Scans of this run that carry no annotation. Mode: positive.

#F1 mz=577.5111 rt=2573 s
[265.2686,1.00] / [320.2722,0.81] / [559.5573,0.79] / [239.1612,0.72] / [263.2583,0.70] / [319.3481,0.61] / [240.1699,0.54] / [264.2636,0.52] / [321.3722,0.50] / [560.5425,0.46] / [503.5707,0.43] / [175.1451,0.28] / [569.2879,0.27] / [163.1491,0.26] / [502.5505,0.24] / [137.0353,0.20] / [151.0967,0.17] / [241.2197,0.17] / [314.3212,0.17] / [164.1017,0.16] / [451.4298,0.16] / [519.1614,0.15]

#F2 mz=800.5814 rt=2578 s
[184.0065,1.00] / [782.6584,0.73] / [764.6981,0.14] / [642.5560,0.13] / [641.5768,0.10] / [659.7670,0.08] / [392.4119,0.04] / [766.7962,0.04] / [783.6935,0.03] / [660.7114,0.03] / [628.6450,0.03] / [741.6752,0.03] / [536.5160,0.03] / [544.5822,0.02] / [739.6384,0.02] / [617.6490,0.02] / [768.8694,0.02] / [756.8610,0.02] / [659.0389,0.02] / [522.4932,0.02] / [623.6891,0.02] / [185.0305,0.02]

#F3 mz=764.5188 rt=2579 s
[375.2880,1.00] / [623.6642,0.89] / [746.6414,0.65] / [184.0336,0.32] / [541.6276,0.27] / [390.4140,0.21] / [472.4525,0.20] / [705.5818,0.13] / [664.5889,0.12] / [401.3793,0.10] / [498.4542,0.09] / [392.3864,0.06] / [623.0483,0.05] / [641.7276,0.05] / [283.2473,0.05] / [640.7053,0.04] / [666.6899,0.04] / [301.3370,0.04] / [341.3007,0.04] / [579.6661,0.04] / [496.2961,0.03] / [185.1977,0.03]

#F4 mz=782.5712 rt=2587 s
[184.0047,1.00] / [764.6528,0.93] / [723.6115,0.56] / [641.5787,0.32] / [599.6442,0.14] / [542.3951,0.06] / [623.5880,0.06] / [722.6484,0.05] / [391.3510,0.03] / [724.6734,0.02] / [544.4391,0.02] / [392.3576,0.02] / [721.7678,0.02] / [642.2566,0.02] / [390.3022,0.02] / [598.6422,0.02] / [766.0286,0.01] / [739.6948,0.01] / [773.9521,0.01]

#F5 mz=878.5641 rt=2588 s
[286.9722,1.00] / [623.4163,0.23] / [588.3597,0.20] / [860.7872,0.19] / [818.5648,0.14] / [861.6704,0.12] / [545.3922,0.11] / [712.6486,0.10] / [599.5922,0.09] / [820.9095,0.08] / [605.7097,0.07] / [437.3170,0.06] / [693.7170,0.05] / [777.4525,0.05] / [695.6042,0.05] / [817.6614,0.05] / [205.9607,0.05] / [737.6984,0.05] / [579.6691,0.05] / [835.8462,0.05] / [726.9957,0.05] / [461.3669,0.05]

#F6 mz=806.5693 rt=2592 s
[788.6694,1.00] / [747.6293,0.84] / [183.9973,0.84] / [701.6003,0.73] / [621.7393,0.47] / [665.6393,0.31] / [603.6895,0.17] / [623.6176,0.12] / [748.6094,0.10] / [746.7574,0.09] / [789.7081,0.09] / [568.5221,0.09] / [417.3695,0.08] / [745.5645,0.07] / [763.5804,0.06] / [621.1281,0.06] / [540.4088,0.06] / [708.6935,0.05] / [522.4105,0.05] / [719.0199,0.05] / [683.7654,0.05] / [787.5725,0.05]

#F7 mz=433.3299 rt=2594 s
[275.1483,1.00] / [289.1449,0.95] / [141.0665,0.77] / [127.0784,0.67] / [85.0834,0.39] / [148.9912,0.23] / [307.2856,0.21] / [293.2214,0.19] / [99.0684,0.16] / [321.0938,0.03] / [416.4702,0.02] / [273.7298,0.02] / [83.0559,0.02] / [323.0522,0.02] / [167.0783,0.02] / [287.0679,0.01] / [272.7813,0.01] / [414.3873,0.01]

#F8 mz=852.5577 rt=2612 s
[765.5691,1.00] / [794.7171,0.19] / [834.7228,0.18] / [667.7655,0.12] / [766.6854,0.10] / [793.6099,0.08] / [596.4401,0.03] / [184.0362,0.03] / [711.7329,0.03] / [642.6003,0.02] / [599.6223,0.02] / [341.3348,0.02] / [802.5583,0.02] / [679.6946,0.02] / [747.8201,0.02] / [781.8815,0.02] / [741.5792,0.02] / [791.6028,0.02] / [817.7981,0.01] / [816.7655,0.01] / [488.3915,0.01] / [640.5366,0.01]

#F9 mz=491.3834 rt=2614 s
[473.4917,1.00] / [431.3975,0.40] / [474.3076,0.22] / [433.3676,0.18] / [403.3705,0.18] / [482.9525,0.12] / [123.0902,0.10] / [155.0932,0.10] / [414.2959,0.09] / [391.4268,0.09] / [263.2406,0.09] / [362.3354,0.08] / [373.4403,0.07] / [349.2964,0.07] / [401.3898,0.07] / [109.0530,0.07] / [443.2400,0.07] / [277.3307,0.06] / [275.2992,0.06] / [363.3571,0.06] / [285.2885,0.05] / [350.3397,0.05]

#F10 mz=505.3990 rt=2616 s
[487.5341,1.00] / [469.5672,0.46] / [488.5165,0.45] / [447.2859,0.35] / [277.3021,0.27] / [379.3042,0.21] / [497.3869,0.20] / [459.4073,0.18] / [165.1288,0.17] / [370.3485,0.14] / [462.5311,0.14] / [369.3661,0.13] / [438.9282,0.11] / [421.5188,0.11] / [464.7353,0.10] / [445.3712,0.10] / [429.4694,0.09] / [359.3102,0.09] / [149.1608,0.09] / [171.1871,0.08] / [313.3625,0.07] / [134.0097,0.07]

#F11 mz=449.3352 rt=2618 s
[431.3910,1.00] / [309.2727,0.43] / [407.4123,0.21] / [421.4769,0.20] / [85.0838,0.20] / [432.3799,0.18] / [291.2637,0.17] / [155.0247,0.16] / [289.3234,0.11] / [167.0585,0.10] / [392.4322,0.08] / [177.0660,0.07] / [309.9265,0.07] / [293.3450,0.07] / [140.1465,0.06] / [83.0645,0.06] / [393.2240,0.06] / [221.2422,0.05] / [361.8156,0.05] / [86.0918,0.05] / [335.2701,0.05] / [370.0501,0.05]

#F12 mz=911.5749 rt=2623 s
[651.6809,1.00] / [892.5088,0.21] / [649.6243,0.21] / [826.5410,0.16] / [650.5829,0.15] / [894.8126,0.15] / [852.9424,0.14] / [805.4991,0.12] / [624.5446,0.12] / [893.6786,0.12] / [595.6286,0.11] / [791.6376,0.10] / [666.7255,0.10] / [698.9627,0.09] / [689.7925,0.09] / [855.5768,0.08] / [875.8337,0.08] / [767.6786,0.08] / [808.5892,0.08] / [501.1286,0.08] / [280.2398,0.07] / [585.9294,0.06]

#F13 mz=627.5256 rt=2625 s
[341.3306,1.00] / [340.3357,0.96] / [339.3226,0.53] / [203.2096,0.07] / [271.2540,0.05] / [270.2038,0.05] / [269.2601,0.04] / [609.5688,0.04] / [204.2586,0.02] / [266.2748,0.02] / [202.1985,0.02] / [342.1709,0.02] / [277.2612,0.02] / [394.4644,0.02] / [201.1704,0.02] / [205.2463,0.02] / [199.2138,0.02] / [267.3296,0.02] / [343.3629,0.02] / [553.4330,0.02] / [345.3870,0.02] / [187.1960,0.02]

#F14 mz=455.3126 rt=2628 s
[437.4875,1.00] / [438.4185,0.73] / [329.3965,0.37] / [395.4529,0.26] / [315.2179,0.25] / [446.8698,0.23] / [369.9556,0.23] / [171.0034,0.20] / [314.2659,0.15] / [424.7697,0.14] / [443.7664,0.14] / [269.2779,0.14] / [241.1955,0.11] / [411.1797,0.10] / [179.0173,0.10] / [306.0205,0.09] / [341.3617,0.09] / [382.2307,0.08] / [375.7599,0.08] / [175.0169,0.08] / [373.4401,0.08] / [255.1833,0.06]

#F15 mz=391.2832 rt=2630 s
[148.9780,1.00] / [279.1059,0.86] / [166.9463,0.32] / [113.0437,0.22] / [261.1806,0.11] / [373.3265,0.04] / [251.1487,0.01]

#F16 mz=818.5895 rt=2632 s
[800.7484,1.00] / [646.5947,0.33] / [633.8581,0.30] / [184.1344,0.23] / [784.7462,0.23] / [718.6138,0.19] / [759.7150,0.11] / [623.6888,0.09] / [775.5369,0.06] / [341.3372,0.06] / [801.5264,0.06] / [677.8781,0.05] / [677.1523,0.04] / [786.7547,0.04] / [782.8909,0.03] / [645.6086,0.03] / [505.4310,0.03] / [714.0325,0.03] / [218.0202,0.02] / [640.0825,0.02] / [194.9278,0.02] / [760.8226,0.02]

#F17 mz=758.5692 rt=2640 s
[183.9748,1.00] / [617.6145,0.49] / [740.6460,0.12] / [535.6108,0.08] / [658.4993,0.03] / [699.6313,0.02] / [496.4203,0.01] / [502.4633,0.01] / [698.5599,0.01]

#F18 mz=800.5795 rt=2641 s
[183.9919,1.00] / [782.6744,0.68] / [659.5502,0.16] / [766.8176,0.04] / [764.6913,0.03] / [642.5807,0.03] / [741.6235,0.02] / [617.6327,0.02] / [641.7366,0.02] / [783.6592,0.02] / [185.0480,0.02] / [518.5101,0.02] / [516.3536,0.02] / [341.3316,0.02] / [660.4772,0.02] / [536.3951,0.01] / [757.6840,0.01] / [392.3168,0.01] / [740.6740,0.01] / [620.3391,0.01]

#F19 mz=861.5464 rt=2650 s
[601.5625,1.00] / [843.7228,0.42] / [581.4442,0.17] / [621.4726,0.11] / [676.6833,0.10] / [579.3738,0.09] / [803.9067,0.09] / [802.7278,0.09] / [801.5959,0.07] / [825.7653,0.06] / [639.5867,0.06] / [599.7585,0.06] / [852.1970,0.06] / [645.7066,0.05] / [337.1330,0.05] / [774.6235,0.05] / [627.6273,0.05] / [715.6461,0.05] / [470.4498,0.05] / [560.4285,0.05] / [469.4377,0.05] / [578.5080,0.04]

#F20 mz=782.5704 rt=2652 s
[184.0046,1.00] / [723.6066,0.47] / [764.6446,0.38] / [641.6162,0.33] / [544.4102,0.33] / [599.6790,0.12] / [722.8159,0.06] / [391.3027,0.02] / [765.5674,0.02] / [623.6271,0.02] / [392.4101,0.02] / [721.6330,0.02] / [496.3653,0.02] / [739.6134,0.02] / [724.4871,0.02] / [500.5059,0.02] / [763.7290,0.02] / [577.5301,0.02] / [526.5345,0.02] / [682.6141,0.02] / [480.5308,0.01] / [740.6040,0.01]

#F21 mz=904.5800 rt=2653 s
[286.9560,1.00] / [887.5974,0.15] / [641.6937,0.07] / [623.3853,0.06] / [625.4919,0.06] / [743.7169,0.05] / [844.4357,0.04] / [644.7787,0.04] / [269.0165,0.04] / [605.6506,0.04] / [873.0460,0.04] / [461.1502,0.03] / [870.5797,0.03] / [763.7430,0.03] / [624.5210,0.03] / [603.2194,0.03] / [602.4863,0.02] / [846.6909,0.02] / [780.7978,0.02] / [671.3775,0.02] / [463.3203,0.02] / [399.4726,0.02]

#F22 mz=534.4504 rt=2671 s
[516.5639,1.00] / [517.4625,0.95] / [476.5740,0.45] / [525.2509,0.38] / [502.6824,0.26] / [448.4388,0.25] / [447.3709,0.24] / [415.4168,0.21] / [149.1722,0.19] / [289.2667,0.19] / [413.4376,0.17] / [474.5558,0.15] / [385.3522,0.15] / [307.0720,0.15] / [460.2346,0.14] / [421.3127,0.14] / [406.3749,0.12] / [199.1734,0.12] / [491.4429,0.11] / [457.3274,0.11] / [489.4407,0.10] / [488.8259,0.10]

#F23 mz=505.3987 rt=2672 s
[487.5038,1.00] / [488.4045,0.52] / [445.4771,0.50] / [497.1156,0.37] / [349.3567,0.34] / [469.4596,0.32] / [281.1183,0.24] / [447.3718,0.24] / [249.1269,0.23] / [227.1132,0.22] / [333.3621,0.22] / [418.7531,0.19] / [442.4488,0.17] / [428.3042,0.15] / [462.3159,0.15] / [431.2730,0.15] / [473.5672,0.14] / [277.2045,0.14] / [285.2698,0.13] / [119.0622,0.13] / [489.4380,0.13] / [404.3605,0.10]

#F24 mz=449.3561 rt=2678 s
[309.2508,1.00] / [142.1656,0.97] / [141.0303,0.92] / [308.2196,0.75] / [290.1683,0.56] / [85.0222,0.49] / [291.1003,0.42] / [307.1570,0.35] / [99.1229,0.35] / [289.2263,0.28] / [86.1122,0.26] / [431.4034,0.25] / [143.0903,0.21] / [100.1110,0.18] / [432.3199,0.11] / [148.9739,0.07] / [84.0793,0.06] / [168.0526,0.06] / [150.9621,0.06] / [413.9579,0.05] / [169.0548,0.05] / [150.0096,0.04]

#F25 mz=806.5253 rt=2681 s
[665.6453,1.00] / [788.6159,0.37] / [625.5684,0.19] / [621.7049,0.16] / [184.0113,0.10] / [747.6638,0.07] / [603.6686,0.06] / [748.6323,0.05] / [701.6414,0.04] / [647.6442,0.04] / [763.5830,0.04] / [341.4115,0.03] / [745.7161,0.03] / [708.5813,0.02] / [746.6937,0.02] / [789.5314,0.02] / [623.6202,0.02] / [540.4733,0.01] / [719.5923,0.01]

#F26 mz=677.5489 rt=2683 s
[184.0732,1.00] / [185.0769,0.29] / [186.0776,0.13] / [124.9998,0.02]

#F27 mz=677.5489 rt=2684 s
[184.0016,1.00] / [184.9947,0.39] / [659.6439,0.18] / [186.0035,0.17] / [660.4395,0.01]

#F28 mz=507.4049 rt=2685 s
[489.5408,1.00] / [243.1330,0.57] / [413.3842,0.25] / [240.9481,0.25] / [448.3575,0.19] / [447.3380,0.19] / [165.0462,0.16] / [225.0405,0.13] / [479.5057,0.13] / [271.0641,0.11] / [297.2415,0.10] / [490.3922,0.09] / [253.0833,0.08] / [406.2916,0.07] / [414.7323,0.07] / [325.2999,0.07] / [283.1918,0.06] / [491.4560,0.06] / [461.3771,0.06] / [449.6573,0.06] / [244.0186,0.06] / [161.0566,0.05]

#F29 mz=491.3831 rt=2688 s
[473.4598,1.00] / [474.5225,0.31] / [455.4665,0.24] / [459.4735,0.19] / [445.4021,0.16] / [417.4822,0.15] / [433.4688,0.13] / [431.3873,0.12] / [448.4324,0.10] / [299.3027,0.09] / [427.6634,0.09] / [401.4312,0.08] / [263.2958,0.07] / [362.8635,0.07] / [481.8712,0.07] / [155.1487,0.06] / [270.2337,0.06] / [372.1130,0.06] / [255.0960,0.06] / [123.1475,0.05] / [351.2278,0.05] / [151.1213,0.05]

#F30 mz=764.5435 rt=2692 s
[623.5463,1.00] / [375.3780,0.50] / [746.5891,0.43] / [705.6089,0.29] / [183.9863,0.28] / [390.3293,0.22] / [401.3775,0.14] / [721.6138,0.13] / [498.3795,0.11] / [579.6655,0.10] / [501.5106,0.10] / [624.4678,0.09] / [641.5778,0.09] / [364.3522,0.07] / [747.6140,0.06] / [541.3870,0.06] / [512.5937,0.06] / [640.7349,0.05] / [509.3361,0.05] / [392.4184,0.05] / [339.3182,0.05] / [404.3676,0.05]

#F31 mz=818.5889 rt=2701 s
[800.6882,1.00] / [759.5909,0.47] / [784.8256,0.33] / [184.0113,0.25] / [633.7382,0.24] / [698.6638,0.14] / [782.8264,0.10] / [775.6724,0.08] / [677.6014,0.08] / [678.7429,0.06] / [718.7305,0.05] / [757.7243,0.04] / [623.7233,0.03] / [783.8747,0.03] / [776.7562,0.03] / [218.0178,0.03] / [760.6562,0.02] / [801.5589,0.02] / [641.7562,0.02] / [786.6990,0.02] / [659.6054,0.02] / [327.0678,0.02]

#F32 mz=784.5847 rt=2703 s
[599.6204,1.00] / [184.0255,0.40] / [766.7150,0.14] / [643.6537,0.06] / [725.7230,0.05] / [313.3771,0.03] / [699.7167,0.02] / [724.7300,0.01] / [600.5475,0.01] / [185.1635,0.01] / [393.3999,0.01] / [269.2814,0.01]

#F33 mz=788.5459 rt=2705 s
[184.0233,1.00] / [770.7780,0.38] / [603.7025,0.36] / [729.6527,0.19] / [647.7108,0.18] / [745.6821,0.09] / [184.9765,0.09] / [522.3499,0.05] / [727.7579,0.04] / [771.7430,0.04] / [518.3351,0.03] / [448.4237,0.03] / [690.8300,0.02] / [728.7490,0.02] / [186.0947,0.02] / [770.1157,0.02] / [504.4974,0.02] / [390.4593,0.02] / [730.7152,0.01] / [524.6082,0.01] / [545.6114,0.01] / [780.6431,0.01]

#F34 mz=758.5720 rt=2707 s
[617.5850,1.00] / [183.9803,0.96] / [495.4800,0.22] / [740.5720,0.15] / [535.5059,0.13] / [264.0942,0.08] / [699.5771,0.08] / [520.4445,0.07] / [658.5029,0.05] / [698.5524,0.05] / [599.6880,0.03] / [660.5861,0.01] / [522.4756,0.01] / [604.6282,0.01] / [697.6028,0.01] / [758.5815,0.01]

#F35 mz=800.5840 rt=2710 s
[183.9753,1.00] / [782.6131,0.71] / [659.6115,0.18] / [573.6072,0.12] / [696.5504,0.09] / [341.3268,0.08] / [641.6414,0.07] / [741.5621,0.06] / [764.5305,0.05] / [740.6577,0.04] / [623.6939,0.04] / [439.5078,0.03] / [783.4847,0.03] / [766.7986,0.03] / [757.7198,0.03] / [739.7188,0.03] / [617.6527,0.03] / [756.6548,0.03] / [522.4554,0.02] / [534.1544,0.02] / [496.3221,0.02] / [602.4871,0.02]

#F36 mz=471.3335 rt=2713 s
[330.2973,1.00] / [331.2808,0.62] / [453.4201,0.52] / [329.3568,0.46] / [270.3165,0.23] / [271.3391,0.18] / [259.2971,0.13] / [462.8828,0.11] / [454.3582,0.09] / [397.1963,0.08] / [168.0299,0.08] / [429.3663,0.06] / [413.3611,0.06] / [427.3781,0.06] / [430.3912,0.06] / [393.8678,0.05] / [347.1360,0.05] / [343.3020,0.04]

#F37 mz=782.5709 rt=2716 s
[184.0178,1.00] / [723.6603,0.81] / [764.6629,0.79] / [641.6199,0.73] / [697.6893,0.42] / [599.6065,0.18] / [722.8435,0.10] / [559.5781,0.08] / [623.5819,0.06] / [573.6603,0.06] / [544.4570,0.05] / [695.6859,0.05] / [575.6661,0.05] / [597.7172,0.05] / [207.9859,0.04] / [721.6700,0.04] / [391.3851,0.04] / [542.4686,0.03] / [682.6176,0.03] / [684.6376,0.03] / [724.5067,0.02] / [739.6495,0.02]

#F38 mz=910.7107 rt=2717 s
[791.6630,1.00] / [650.8026,0.56] / [875.7334,0.50] / [825.7942,0.40] / [867.5627,0.33] / [850.7222,0.31] / [648.7399,0.30] / [628.5005,0.26] / [851.6038,0.24] / [892.8493,0.23] / [649.7537,0.20] / [893.9268,0.18] / [651.8037,0.16] / [826.6823,0.16] / [852.7662,0.15] / [699.5024,0.14] / [691.5474,0.14] / [761.9244,0.13] / [433.3643,0.12] / [715.5784,0.12] / [797.5730,0.12] / [697.9651,0.12]

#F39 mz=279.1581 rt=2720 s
[205.0251,1.00] / [148.9914,0.46] / [167.0109,0.31] / [261.2394,0.19] / [243.2526,0.05] / [195.7929,0.04] / [209.0043,0.03] / [195.0920,0.03] / [249.1860,0.02] / [258.1831,0.02] / [168.1730,0.02] / [221.1646,0.02] / [165.0142,0.02] / [119.9983,0.02] / [184.0922,0.01]

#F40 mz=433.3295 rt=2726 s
[275.1310,1.00] / [289.1211,0.88] / [141.0312,0.67] / [127.0753,0.50] / [149.0425,0.40] / [293.2121,0.26] / [99.0764,0.18] / [415.4461,0.18] / [307.3204,0.17] / [416.4111,0.09] / [320.9627,0.08] / [323.1176,0.04] / [288.0298,0.04] / [374.9850,0.03] / [389.3020,0.03] / [273.3235,0.03] / [397.4818,0.02] / [166.9934,0.02] / [195.0844,0.01] / [358.3866,0.01] / [263.0255,0.01] / [208.1581,0.01]

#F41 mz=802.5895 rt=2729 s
[784.7123,1.00] / [418.3540,0.39] / [385.3574,0.23] / [184.0105,0.19] / [743.6398,0.06] / [562.4106,0.06] / [617.6572,0.05] / [607.6793,0.04] / [661.7550,0.03] / [785.7675,0.03] / [185.0394,0.02] / [390.4066,0.02] / [383.4262,0.02] / [759.6967,0.02] / [766.7446,0.02] / [768.8195,0.02] / [492.5687,0.02] / [742.7155,0.02] / [760.5956,0.01] / [643.7192,0.01]

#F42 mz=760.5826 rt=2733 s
[575.6465,1.00] / [184.0417,0.78] / [619.6995,0.10] / [742.7045,0.10] / [185.0177,0.02] / [618.6264,0.02] / [520.5133,0.01] / [504.5151,0.01]

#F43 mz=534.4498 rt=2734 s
[516.5198,1.00] / [517.6215,0.94] / [476.5099,0.32] / [525.6933,0.29] / [477.5841,0.21] / [489.5873,0.18] / [446.7816,0.17] / [178.2126,0.16] / [341.2984,0.16] / [356.3198,0.16] / [514.6773,0.15] / [327.3393,0.14] / [493.4006,0.13] / [499.4636,0.12] / [491.0536,0.12] / [125.0641,0.12] / [444.3653,0.11] / [459.4178,0.11] / [492.4751,0.10] / [312.3873,0.10] / [134.0655,0.09] / [452.4426,0.09]

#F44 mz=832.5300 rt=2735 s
[184.0730,1.00] / [439.3411,0.37] / [341.3047,0.20] / [207.9979,0.16] / [649.5156,0.09] / [304.1675,0.06] / [146.9813,0.05] / [120.9657,0.04] / [647.4947,0.04] / [124.9996,0.03] / [395.3129,0.03] / [625.5151,0.03] / [93.0695,0.03] / [95.0854,0.03] / [173.0807,0.02] / [773.5054,0.02] / [109.1007,0.02] / [99.0429,0.02] / [310.3108,0.02] / [267.2675,0.02] / [131.0861,0.01] / [710.7170,0.01]

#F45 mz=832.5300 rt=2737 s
[439.3526,1.00] / [773.6216,0.24] / [580.3226,0.23] / [341.3128,0.22] / [814.6809,0.18] / [626.4473,0.16] / [647.6369,0.14] / [485.3866,0.11] / [634.4296,0.09] / [562.3806,0.08] / [800.7243,0.08] / [745.5652,0.06] / [691.5687,0.06] / [477.4238,0.06] / [304.1996,0.06] / [184.0615,0.05] / [637.7081,0.04] / [678.6431,0.03] / [453.3967,0.03] / [742.6081,0.03] / [734.6454,0.03] / [529.4957,0.03]

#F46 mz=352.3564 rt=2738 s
[334.3780,1.00] / [343.8655,0.33] / [316.3929,0.30] / [310.2965,0.26] / [335.3690,0.18] / [211.1674,0.17] / [169.1538,0.17] / [145.1246,0.12] / [307.3284,0.11] / [152.1670,0.11] / [184.1942,0.09] / [212.1072,0.07] / [137.0572,0.07] / [292.2821,0.07] / [101.1395,0.05] / [180.1035,0.04] / [131.0341,0.04] / [207.1769,0.04] / [114.9657,0.03] / [310.9847,0.02]

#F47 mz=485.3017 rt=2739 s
[467.5529,1.00] / [425.1090,0.40] / [466.8988,0.32] / [468.5175,0.31] / [397.4509,0.22] / [387.3960,0.14] / [341.4150,0.14] / [359.3022,0.14] / [425.9272,0.11] / [456.1049,0.11] / [427.4975,0.10] / [293.2882,0.10] / [141.0836,0.09] / [323.0542,0.09] / [323.6708,0.08] / [317.3934,0.07] / [435.4103,0.07] / [443.4548,0.07] / [189.2206,0.06] / [347.4081,0.05] / [197.2224,0.05] / [388.0988,0.05]

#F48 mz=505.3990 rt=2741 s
[487.5016,1.00] / [496.9973,0.52] / [488.4949,0.28] / [277.3198,0.24] / [427.8147,0.17] / [412.0665,0.15] / [432.5023,0.15] / [434.6837,0.13] / [409.3755,0.12] / [469.5735,0.11] / [275.2627,0.10] / [463.4397,0.10] / [497.7103,0.10] / [361.3932,0.10] / [429.3969,0.09] / [161.1313,0.08] / [265.1541,0.08] / [447.5173,0.08] / [435.3185,0.08] / [449.4794,0.07] / [297.3628,0.07] / [253.2942,0.07]

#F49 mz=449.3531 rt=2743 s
[291.1809,1.00] / [141.0829,0.98] / [290.2079,0.83] / [142.1020,0.73] / [289.2210,0.49] / [309.2663,0.41] / [85.0667,0.39] / [308.2123,0.32] / [99.0710,0.32] / [100.0586,0.20] / [143.1600,0.17] / [86.0536,0.17] / [431.5095,0.09] / [149.0089,0.08] / [307.2062,0.07] / [149.9932,0.05] / [83.0659,0.04] / [87.0743,0.03] / [151.0427,0.03] / [413.4680,0.02] / [292.0151,0.02] / [168.0894,0.02]

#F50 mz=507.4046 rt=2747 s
[489.4934,1.00] / [490.5910,0.26] / [448.4252,0.22] / [477.3802,0.17] / [243.1233,0.17] / [241.1830,0.16] / [225.0135,0.15] / [447.4828,0.14] / [465.3528,0.12] / [445.5189,0.11] / [461.5466,0.10] / [495.5813,0.10] / [498.6064,0.08] / [250.1888,0.08] / [471.4859,0.07] / [264.2778,0.06] / [409.4592,0.06] / [333.3896,0.06] / [265.2286,0.06] / [323.3025,0.06] / [123.0738,0.06] / [253.0349,0.06]

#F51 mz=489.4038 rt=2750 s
[431.5169,1.00] / [481.0367,0.44] / [472.5233,0.37] / [261.2182,0.14] / [317.3486,0.11] / [433.4251,0.11] / [429.4696,0.10] / [460.0053,0.08] / [478.8092,0.08] / [328.4066,0.07] / [201.2486,0.06] / [453.4650,0.06] / [298.1617,0.06] / [163.1746,0.05] / [415.4513,0.05] / [229.1454,0.04] / [240.2426,0.04] / [369.6654,0.04] / [318.9909,0.04] / [358.9162,0.04] / [281.1621,0.04] / [375.3621,0.04]

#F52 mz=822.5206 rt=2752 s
[681.5057,1.00] / [184.0731,0.70] / [593.4175,0.66] / [691.3948,0.35] / [663.4958,0.31] / [639.4950,0.29] / [164.0082,0.18] / [734.4376,0.16] / [779.4837,0.13] / [699.5165,0.12] / [120.9660,0.11] / [716.4269,0.09] / [443.2528,0.08] / [581.4169,0.07] / [611.4266,0.06] / [763.4847,0.05] / [341.3043,0.04] / [647.5002,0.04] / [645.4852,0.04] / [511.3753,0.03] / [761.4722,0.03] / [461.2651,0.03]

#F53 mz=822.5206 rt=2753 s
[734.6113,1.00] / [804.7023,0.55] / [779.6414,0.42] / [681.7032,0.31] / [763.6552,0.15] / [786.6990,0.14] / [805.7314,0.11] / [704.6030,0.10] / [663.6783,0.09] / [699.7363,0.09] / [761.5888,0.08] / [788.7123,0.08] / [733.7720,0.07] / [716.5805,0.06] / [743.5489,0.04] / [184.0872,0.04] / [735.5939,0.03] / [637.7383,0.03] / [705.6546,0.02] / [679.5559,0.02] / [639.7272,0.02] / [653.6318,0.02]

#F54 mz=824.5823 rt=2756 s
[806.6543,1.00] / [765.5809,0.95] / [736.6229,0.70] / [184.0286,0.45] / [781.6790,0.28] / [683.5770,0.24] / [735.5187,0.21] / [788.6265,0.16] / [665.6587,0.14] / [641.6466,0.10] / [763.5984,0.09] / [706.5732,0.09] / [780.8164,0.09] / [807.6100,0.08] / [790.5940,0.07] / [764.6845,0.06] / [701.6593,0.06] / [682.6241,0.05] / [734.5688,0.04] / [639.7115,0.04] / [625.4421,0.04] / [522.3566,0.03]

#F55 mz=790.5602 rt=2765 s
[605.6448,1.00] / [649.6251,0.76] / [183.9575,0.27] / [772.6230,0.12] / [731.6393,0.08] / [747.7273,0.03] / [341.3033,0.03] / [692.7205,0.03] / [401.4803,0.02] / [550.4286,0.02] / [773.8179,0.02] / [746.8150,0.02] / [648.5803,0.02] / [406.2455,0.02] / [650.5306,0.02] / [758.6379,0.02] / [667.7417,0.02] / [666.7551,0.02] / [705.8680,0.02] / [496.5968,0.01] / [388.2282,0.01] / [184.8731,0.01]

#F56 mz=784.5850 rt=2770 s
[643.6136,1.00] / [183.9968,0.49] / [599.5973,0.43] / [766.6147,0.20] / [642.6049,0.12] / [725.5718,0.11] / [561.5732,0.10] / [641.5903,0.06] / [560.4993,0.04] / [625.6672,0.03] / [684.6116,0.03] / [342.3873,0.02] / [559.5626,0.02] / [392.4193,0.02] / [724.6702,0.02] / [601.5899,0.02] / [767.6534,0.01] / [741.4171,0.01] / [516.2736,0.01] / [393.3520,0.01] / [185.0831,0.01] / [343.3337,0.01]

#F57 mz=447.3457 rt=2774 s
[289.0738,1.00] / [141.0179,0.77] / [307.1456,0.24] / [85.0562,0.20] / [99.0469,0.17] / [148.9332,0.05] / [83.0690,0.01] / [166.9887,0.01]

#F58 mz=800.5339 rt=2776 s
[184.0424,1.00] / [782.7490,1.00] / [659.7443,0.17] / [741.6559,0.16] / [764.7407,0.16] / [682.6394,0.11] / [341.4081,0.11] / [641.7381,0.10] / [580.5386,0.09] / [439.4445,0.07] / [757.7055,0.07] / [781.8959,0.06] / [617.7310,0.06] / [740.8364,0.06] / [623.7761,0.06] / [739.6868,0.05] / [217.9896,0.04] / [602.4225,0.04] / [184.9136,0.03] / [601.6953,0.03] / [562.5805,0.03] / [766.6920,0.02]

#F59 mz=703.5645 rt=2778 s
[183.9792,1.00] / [184.9606,0.28] / [685.6366,0.16] / [185.9897,0.13] / [686.6577,0.01]

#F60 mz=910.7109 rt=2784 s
[650.6627,1.00] / [283.0290,0.54] / [649.8124,0.21] / [628.8320,0.18] / [651.7378,0.16] / [628.1301,0.12] / [284.0667,0.08] / [892.8471,0.08] / [850.7573,0.08] / [668.7843,0.07] / [629.6717,0.07] / [725.6436,0.05] / [343.2864,0.05] / [851.7473,0.05] / [479.1691,0.05] / [853.7794,0.04] / [828.4495,0.04] / [893.9813,0.03] / [723.9180,0.03] / [825.8402,0.03] / [767.7267,0.03] / [572.6929,0.03]

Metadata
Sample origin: Papio anubis
Acquired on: LTQ Orbitrap Velos (Thermo Scientific)
Material: fetal cardiac tissue
Study: MetaboLights MTBLS426 - GNPS Sexual dimorphism in the fetal cardiac response to maternal nutrient restriction.
